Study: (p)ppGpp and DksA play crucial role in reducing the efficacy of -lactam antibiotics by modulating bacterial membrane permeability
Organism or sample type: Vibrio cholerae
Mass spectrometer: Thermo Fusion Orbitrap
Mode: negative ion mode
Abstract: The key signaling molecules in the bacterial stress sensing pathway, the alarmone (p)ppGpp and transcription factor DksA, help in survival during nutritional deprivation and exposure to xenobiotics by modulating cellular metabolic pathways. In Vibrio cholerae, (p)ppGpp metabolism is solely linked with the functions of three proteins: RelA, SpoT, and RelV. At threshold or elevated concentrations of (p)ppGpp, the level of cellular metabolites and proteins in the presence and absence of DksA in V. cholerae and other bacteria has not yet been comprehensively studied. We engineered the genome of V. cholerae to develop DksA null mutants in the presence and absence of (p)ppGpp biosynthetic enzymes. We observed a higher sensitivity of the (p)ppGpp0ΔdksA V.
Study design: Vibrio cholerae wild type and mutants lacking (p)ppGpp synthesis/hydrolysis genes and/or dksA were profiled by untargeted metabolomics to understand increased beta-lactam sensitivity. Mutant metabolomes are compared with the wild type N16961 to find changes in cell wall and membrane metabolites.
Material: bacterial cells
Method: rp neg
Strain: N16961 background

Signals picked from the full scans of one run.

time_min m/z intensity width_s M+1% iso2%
10.45 464.9981 6.2e3 19 - -
10.45 368.9792 4.7e3 16 - -
10.45 347.0136 4.7e3 19 - -
10.48 218.9880 9.4e3 23 - -
10.48 374.9897 7.2e3 14 - -
10.48 267.0063 7.1e3 24 - -
10.48 631.0015 6.8e3 12 - -
10.48 91.0116 6.8e3 12 - -
10.48 253.0106 6.7e3 9 - -
10.48 316.9478 6.7e3 14 - -
10.48 713.0234 6.6e3 12 - -
10.48 550.9948 6.4e3 16 - -
10.48 418.9957 6.4e3 14 - -
10.48 715.0391 5.8e3 11 - -
10.48 468.9922 5.8e3 14 - -
10.48 515.0141 5.5e3 14 - -
10.48 693.0170 5.1e3 14 - -
10.48 514.9953 5.0e3 32 - -
10.48 397.0104 4.8e3 14 - -
10.51 702.4723 2.4e4 14 45 -
10.51 492.2345 2.4e4 11 - -
10.51 722.5067 1.7e4 24 - -
10.51 735.4821 1.1e4 19 - -
10.51 718.4747 9.1e3 17 - -
10.51 449.0231 8.7e3 21 - -
10.51 159.0661 8.2e3 24 - -
10.51 389.2102 6.7e3 44 - -
10.51 314.9882 6.7e3 19 - -
10.51 272.9806 6.6e3 16 - -
10.51 337.0094 6.2e3 40 - -
10.51 470.9885 6.2e3 28 - -
10.51 257.0055 6.1e3 12 - -
10.51 415.0211 5.8e3 9 - -
10.51 361.0100 5.7e3 14 - -
10.51 495.0276 5.7e3 17 - -
10.51 317.0231 5.3e3 11 - -
10.51 431.0322 5.1e3 17 - -
10.54 671.4660 2.8e4 62 - -
10.54 313.2383 2.5e4 9 - -
10.54 295.2280 1.4e4 9 - -
10.54 508.2215 9.3e3 10 - -
10.54 420.9917 7.1e3 19 - -
10.54 429.0168 6.0e3 11 - -
10.54 356.9979 5.7e3 12 - -
10.54 789.4810 5.6e3 11 - -
10.57 691.5004 1.6e4 26 - -
10.57 824.4680 1.1e4 32 - -
10.57 751.4879 8.9e3 30 - -
10.57 730.5034 7.0e3 9 - -
10.57 389.0052 6.5e3 39 - -
10.57 447.0077 6.3e3 16 - -
10.60 394.1519 1.9e4 7 - -
10.60 852.4989 1.4e4 19 43 -
10.60 205.0094 6.2e3 30 - -
10.60 207.1026 5.0e3 28 - -
10.60 547.0015 4.7e3 16 - -
10.62 598.5169 1.1e4 14 - -
10.62 157.0505 6.2e3 67 - -
10.65 648.4612 6.2e3 17 - -
10.65 103.0035 6.2e3 30 - -
10.65 137.0355 5.7e3 23 - -
10.68 311.1177 3.2e4 12 - -
10.68 311.1003 3.0e4 16 28 -
10.68 447.1435 2.5e4 16 - -
10.68 309.7179 1.8e4 14 - -
10.68 396.1465 1.3e4 16 - -
10.68 645.3271 1.2e4 9 - -
10.68 271.2281 7.3e3 12 - -
10.71 183.0116 2.4e4 12 - -
10.71 314.1760 1.9e4 12 - -
10.71 312.6300 1.8e4 14 - -
10.71 369.1273 1.4e4 12 - -
10.71 77.9175 1.3e4 9 - -
10.71 441.1268 7.2e3 11 - -
10.71 431.5579 6.7e3 9 - -
10.71 623.3449 6.5e3 9 - -
10.71 310.8487 5.7e3 7 - -
10.74 311.2314 2.5e4 11 - -
10.74 421.1882 2.4e4 7 - -
10.74 327.1641 5.2e3 11 - -
10.77 393.2777 3.1e4 7 - -
10.77 312.6353 2.6e4 11 - -
10.77 309.7127 2.6e4 11 - -
10.77 477.3433 1.6e4 9 - -
10.77 218.9886 9.2e3 32 - -
10.80 974.6531 1.4e4 18 43 -
10.80 998.6529 1.3e4 11 61 -
10.80 321.2101 8.5e3 9 - -
10.80 356.9985 6.7e3 16 - -
10.80 383.3531 6.0e3 11 - -
10.83 299.2595 2.8e4 9 - -
10.83 726.4761 5.9e3 14 - -
10.83 581.5264 5.2e3 26 - -
10.83 257.0055 4.8e3 30 - -
10.83 90.0276 4.3e3 23 - -
10.86 689.4409 1.1e4 32 - -
10.86 464.9979 7.1e3 16 - -
10.86 633.0359 5.9e3 30 - -
10.86 663.0092 5.3e3 19 - -
10.86 396.9913 4.9e3 14 - -
10.86 447.0274 4.8e3 14 - -
10.86 647.4562 4.8e3 16 - -
10.86 547.0208 4.7e3 23 - -
10.89 549.2450 1.2e4 7 - -
10.89 749.4725 7.1e3 11 - -
10.89 88.0038 7.0e3 30 - -
10.89 502.9948 5.9e3 11 - -
10.89 584.9974 5.8e3 11 - -
10.89 627.0282 5.5e3 9 - -
10.89 631.0202 5.4e3 14 - -
10.89 445.0114 5.4e3 16 - -
10.89 185.0819 5.1e3 11 - -
10.89 242.9863 5.1e3 18 - -
10.89 142.0508 4.9e3 12 - -
10.89 236.9958 4.6e3 18 - -
10.89 615.0082 4.4e3 16 - -
10.89 701.0233 4.2e3 19 - -
10.92 464.2783 1.8e4 9 - -
10.92 659.4663 1.7e4 79 - -
10.92 725.4726 1.2e4 18 - -
10.92 798.4520 1.1e4 21 68 -
10.92 279.0071 8.1e3 78 - -
10.92 388.9855 7.6e3 14 - -
10.92 479.0136 7.1e3 11 - -
10.92 563.0325 6.7e3 12 - -
10.92 511.0013 6.2e3 19 - -
10.92 399.0092 6.0e3 25 - -
10.92 487.0008 5.4e3 14 - -
10.92 561.0169 4.4e3 12 - -
10.95 606.4146 2.1e4 9 - -
10.95 371.0146 6.5e3 21 - -
10.95 430.9954 5.3e3 14 - -
10.95 617.0044 4.7e3 12 - -
10.98 293.2421 1.2e4 7 - -
10.98 729.4524 8.8e3 14 - -
10.98 218.9880 8.5e3 19 - -
10.98 399.0261 5.4e3 9 - -
11.01 321.2206 2.7e4 7 - -
11.04 573.3315 2.8e4 9 - -
11.04 988.6688 2.1e4 16 52 -
11.04 349.0126 5.5e3 26 - -
11.06 290.9877 5.3e3 12 - -
11.09 683.4918 3.1e4 7 - -
11.09 90.9964 2.2e4 14 - -
11.12 326.7510 2.0e4 14 - -
11.12 91.0132 1.1e4 67 - -
11.12 700.4925 1.0e4 60 48 -
11.12 136.8915 9.2e3 23 - -
11.12 505.3451 7.5e3 11 - -
11.15 134.8945 3.4e4 18 - -
11.15 810.5275 2.0e4 57 - -
11.15 461.1591 1.9e4 14 - -
11.15 323.6291 1.9e4 16 - -
11.15 643.4346 1.7e4 48 39 -
11.15 447.0078 9.1e3 55 - -
11.15 439.1647 7.9e3 12 - -
11.15 581.0058 6.1e3 12 - -
11.15 143.0348 6.0e3 28 - -
11.15 133.0141 5.5e3 25 - -
11.18 383.1430 9.3e3 11 - -
11.18 410.1621 8.4e3 9 - -
11.18 144.0665 8.3e3 28 - -
11.21 369.2202 1.9e4 7 - -
11.21 678.4725 1.1e4 7 - -
11.21 515.0149 7.8e3 25 - -
11.21 663.4247 7.7e3 28 - -
11.21 195.0050 5.7e3 16 - -
11.24 758.4962 3.2e4 23 - -
11.24 665.4407 2.6e4 26 44 -
11.24 730.5294 2.5e4 20 - -
11.24 435.2108 1.6e4 7 - -
11.24 91.0141 1.3e4 9 - -
11.24 251.0927 1.2e4 44 - -
11.24 284.9969 9.7e3 102 - -
11.24 726.4331 9.2e3 11 - -
11.24 207.0051 7.6e3 46 - -
11.24 431.0154 6.1e3 35 - -
11.27 349.2417 2.4e4 14 - -
11.27 262.9924 1.1e4 76 - -
11.27 501.0356 8.8e3 88 - -
11.27 334.9939 7.6e3 85 - -
11.27 669.0170 7.3e3 21 - -
11.27 463.0221 6.9e3 32 - -
11.27 493.0108 6.8e3 18 - -
11.27 563.0322 6.7e3 12 - -
11.27 705.4716 6.5e3 23 - -
11.27 426.9823 6.3e3 37 - -
11.27 529.0110 6.3e3 18 - -
11.27 186.9988 6.1e3 41 - -
11.27 92.0076 5.8e3 50 - -
11.27 356.9792 5.5e3 11 - -
11.27 629.0240 4.6e3 11 - -
11.30 307.1951 2.3e4 11 - -
11.30 419.0324 1.1e4 85 - -
11.30 238.9949 8.7e3 71 - -
11.30 481.0122 8.1e3 30 - -
11.30 272.9969 7.8e3 88 - -
11.30 437.0037 7.2e3 50 - -
11.30 348.9929 7.1e3 67 - -
11.30 99.0086 7.0e3 74 - -
11.30 655.0015 6.8e3 34 - -
11.30 545.0048 6.8e3 25 - -
11.30 615.0453 6.4e3 23 - -
11.30 360.9912 5.6e3 25 - -
11.33 676.4565 3.4e4 11 35 -
11.33 358.9948 2.8e4 76 - -
11.33 759.4989 1.4e4 21 - -
11.33 218.9886 1.2e4 14 - -
11.33 811.5305 1.1e4 41 - -
11.33 253.0106 8.8e3 73 - -
11.33 340.9840 8.7e3 46 - -
11.33 367.0199 8.6e3 92 - -
11.33 599.0138 7.9e3 37 - -
11.33 449.0054 7.6e3 58 - -
11.33 173.0030 7.6e3 78 - -
11.33 429.0166 7.5e3 20 - -
11.33 483.0450 6.6e3 48 - -
11.33 583.0021 6.5e3 14 - -
11.33 770.4207 6.5e3 12 - -
11.33 547.0211 6.1e3 20 - -
11.33 633.0360 5.9e3 23 - -
11.33 547.0015 5.8e3 18 - -
11.33 269.0020 5.5e3 14 - -
11.33 117.9248 5.5e3 11 - -
11.33 595.0389 5.2e3 18 - -
11.36 796.5114 2.1e4 20 50 -
11.36 337.0294 1.5e4 92 - -
11.36 755.4682 1.5e4 25 - -
11.36 353.0043 1.3e4 73 - -
11.36 469.0291 1.3e4 71 - -
11.36 519.0261 1.2e4 69 - -
11.36 335.0137 1.2e4 101 - -
11.36 336.9934 1.1e4 101 - -
11.36 315.0073 1.1e4 44 - -
11.36 190.9937 1.0e4 97 - -
11.36 569.0233 1.0e4 48 - -
11.36 549.0172 9.9e3 39 - -
11.36 170.9874 9.5e3 73 - -
11.36 881.4783 9.2e3 37 - -
11.36 465.3047 9.1e3 27 - -
11.36 233.0044 9.0e3 94 - -
11.36 447.0274 8.2e3 32 - -
11.36 822.4521 7.8e3 12 - -
11.36 851.4867 7.6e3 9 - -
11.36 356.9992 7.6e3 25 - -
11.36 482.9889 6.6e3 14 - -
11.36 497.0241 6.3e3 27 - -
11.36 142.9924 6.2e3 49 - -
11.36 525.0175 6.1e3 34 - -
11.36 518.9893 4.6e3 16 - -
11.39 339.2540 3.3e4 12 - -
11.39 722.4950 2.1e4 44 - -
11.39 405.1932 1.5e4 7 - -
11.39 368.9996 1.3e4 74 - -
11.39 750.5271 1.2e4 46 - -
11.39 386.9901 1.1e4 67 - -
11.39 451.0023 9.7e3 44 - -
11.39 757.4835 9.5e3 32 - -
11.39 389.0051 8.8e3 23 - -
11.39 302.9874 8.3e3 92 - -
11.39 535.0013 8.2e3 46 - -
11.39 382.9949 8.1e3 74 - -
11.39 540.9919 7.6e3 39 - -
11.39 374.9895 6.1e3 14 - -
11.39 613.0295 5.8e3 20 - -
11.39 495.0078 5.4e3 11 - -
11.42 353.2157 2.6e4 41 - -
11.42 455.0135 1.8e4 69 - -
11.42 255.0263 1.4e4 74 - -
11.42 403.0011 1.4e4 48 - -
11.42 268.9858 1.2e4 55 - -
11.42 218.9882 1.2e4 11 - -
11.42 401.0057 1.1e4 113 - -
11.42 452.9980 1.0e4 43 - -
11.42 205.0293 9.0e3 64 - -
11.42 597.0177 8.8e3 43 - -
11.42 365.0041 8.7e3 67 - -
11.42 117.0555 8.0e3 25 - -
11.42 502.9949 7.2e3 41 - -
11.42 432.9918 6.9e3 67 - -
11.42 317.0028 6.7e3 21 - -
11.42 347.0135 6.6e3 21 - -
11.42 231.0060 6.6e3 25 - -
11.42 229.1083 5.8e3 9 - -
11.45 351.0091 1.3e4 76 - -
11.45 272.9806 1.0e4 55 - -
11.45 464.9982 8.3e3 36 - -
11.45 413.0051 7.3e3 35 - -
11.45 269.2124 7.0e3 16 - -
11.45 513.0184 6.6e3 27 - -
11.45 399.0264 6.1e3 37 - -
11.45 521.0051 6.1e3 14 - -
11.45 290.9875 5.9e3 12 - -
11.45 649.0114 4.9e3 20 - -
11.48 191.0137 1.4e4 99 - -
11.48 300.9920 1.2e4 71 - -
11.48 337.0095 9.0e3 37 - -
11.48 451.0387 8.9e3 67 - -
11.48 319.0387 7.7e3 88 - -
11.48 287.0125 7.4e3 65 - -
11.48 159.0662 6.4e3 25 - -
11.51 479.2243 3.0e4 11 - -
11.51 473.0042 1.7e4 71 - -
11.51 475.1751 1.5e4 14 - -
11.51 286.9963 1.2e4 69 - -
11.51 118.9267 1.0e4 78 - -
11.51 128.9967 9.0e3 51 - -
11.51 210.9999 7.7e3 78 - -
11.51 224.9992 7.5e3 18 - -
11.51 361.0100 7.3e3 30 - -
11.51 145.9234 7.0e3 20 - -
11.51 186.9988 6.7e3 25 - -
11.54 373.0105 3.3e4 73 - -
11.54 489.2531 2.8e4 9 - -
11.54 187.9418 2.2e4 52 - -
11.54 129.9362 1.7e4 30 - -
11.54 734.5067 1.6e4 46 - -
11.54 730.5414 1.4e4 20 44 -
11.54 139.0763 1.2e4 57 - -
11.54 141.0556 1.1e4 127 - -
11.54 319.0027 1.1e4 95 - -
11.54 165.0192 1.1e4 57 - -
11.54 344.9792 1.0e4 76 - -
11.54 797.4385 8.9e3 37 - -
11.54 415.0013 8.2e3 64 - -
11.54 841.5223 7.7e3 19 - -
11.54 399.0087 7.2e3 21 - -
11.54 397.1588 7.1e3 11 - -
11.54 615.0084 7.0e3 41 - -
11.54 312.9918 6.8e3 16 - -
11.54 339.0080 6.2e3 76 - -
11.54 236.9957 6.1e3 27 - -
11.54 561.0171 5.8e3 14 - -
11.54 469.0102 5.3e3 12 - -
11.57 183.0662 3.1e4 60 - -
11.57 855.4624 1.0e4 39 - -
11.57 796.4364 9.2e3 11 - -
11.57 288.9919 9.0e3 80 - -
11.57 148.9187 7.9e3 67 - -
11.57 563.0324 7.4e3 16 - -
11.57 314.9883 7.4e3 58 - -
11.57 91.0133 7.3e3 25 - -
11.57 339.1238 6.9e3 12 - -
11.60 391.0011 3.0e4 73 - -
11.60 355.0198 2.6e4 94 - -
11.60 815.5071 2.5e4 36 55 -
11.60 303.2001 2.3e4 13 - -
11.60 117.9189 1.9e4 59 - -
11.60 294.9823 1.7e4 74 - -
11.60 254.9899 1.4e4 71 - -
11.60 770.4959 1.3e4 28 - -
11.60 702.4731 1.3e4 23 - -
11.60 376.9855 1.3e4 74 - -
11.60 350.9886 1.1e4 71 - -
11.60 304.9869 1.1e4 60 - -
11.60 127.0011 1.1e4 76 - -
11.60 424.1777 1.0e4 12 - -
11.60 160.8420 8.9e3 12 - -
11.60 202.9937 8.3e3 64 - -
11.60 230.9862 8.2e3 79 - -
11.60 252.9907 7.9e3 69 - -
11.60 188.9980 7.7e3 104 - -
11.60 267.0063 7.6e3 36 - -
11.60 317.0231 7.2e3 57 - -
11.60 274.9961 7.2e3 85 - -
11.60 146.9873 7.0e3 50 - -
11.60 331.0025 6.8e3 18 - -
11.60 137.0355 6.7e3 32 - -
11.60 377.0041 6.6e3 25 - -
11.60 683.0329 6.2e3 12 - -
11.60 379.0009 5.9e3 12 - -
11.60 221.0043 5.8e3 51 - -
11.60 481.0294 5.5e3 16 - -
11.63 133.9234 1.6e4 55 - -
11.63 94.9948 1.4e4 97 - -
11.63 162.9987 1.3e4 104 - -
11.63 247.0009 1.2e4 80 - -
11.63 136.8915 8.4e3 20 - -
11.63 227.0113 7.5e3 83 - -
11.63 415.0210 7.2e3 67 - -
11.63 463.0018 7.1e3 51 - -
11.63 436.9866 7.0e3 23 - -
11.63 380.9989 6.8e3 23 - -
11.63 431.0325 6.7e3 27 - -
11.63 645.0185 6.5e3 23 - -
11.63 174.9987 6.5e3 21 - -
11.63 205.0094 6.2e3 21 - -
11.63 401.0419 6.0e3 37 - -
11.66 367.2314 2.1e4 18 - -
11.66 114.9339 2.1e4 57 - -
11.66 440.9979 1.8e4 59 - -
11.66 305.0232 1.8e4 67 - -
11.66 102.9318 1.1e4 64 - -
11.66 619.4348 1.1e4 32 - -
11.66 694.4755 1.0e4 28 - -
11.66 236.9993 9.9e3 92 - -
11.66 469.1580 8.5e3 18 - -
11.66 354.9836 8.4e3 71 - -
11.66 287.0327 7.9e3 66 - -
11.66 220.9843 7.5e3 21 - -
